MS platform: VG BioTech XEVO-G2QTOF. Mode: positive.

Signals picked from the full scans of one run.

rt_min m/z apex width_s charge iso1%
3.81 91.053 1.3e2 2 - -
4.07 127.041 7.6e1 2 - -
4.08 303.050 4.8e3 3 1 19
4.11 229.050 1.6e2 4 - -
4.39 133.102 1.4e2 4 - -
4.44 151.108 6.0e1 3 - -
4.78 818.278 5.7e2 1 - -
5.09 509.187 1.9e2 3 1 43
5.09 527.183 1.2e2 3 - -
5.09 509.162 6.7e1 5 - -
5.09 509.173 1.8e2 2 - -
5.18 481.177 2.2e1 3 - -
5.19 510.181 1.4e2 3 - -
5.19 510.204 4.6e1 5 - -
5.20 509.179 4.0e2 3 - -
5.20 173.099 8.5e1 3 - -
5.31 465.199 6.0e1 4 - -
5.33 475.173 9.8e1 5 - -
5.33 451.172 1.4e2 3 - -
5.34 591.153 8.4e2 3 1 41
5.35 493.171 1.7e2 5 - -
5.35 494.188 8.3e1 4 - -
5.35 431.189 3.2e1 3 - -
5.55 627.159 4.3e1 4 - -
5.56 510.184 6.2e1 5 - -
5.58 429.164 2.7e1 3 - -
5.59 625.162 2.3e2 6 - -
5.59 509.188 1.3e2 4 - -
5.59 607.152 7.5e1 4 1 47
5.59 607.177 3.4e1 3 - -
5.70 463.176 4.8e1 5 - -
5.70 511.195 1.4e2 2 - -
5.87 485.217 6.5e1 3 - -
5.87 465.175 5.1e1 8 - -
5.88 483.201 1.3e3 8 - -
5.89 465.189 7.3e1 8 - -
5.89 485.198 5.8e1 5 - -
5.91 484.206 3.2e2 5 - -
5.91 465.212 6.8e1 3 - -
6.04 544.201 3.8e1 3 - -
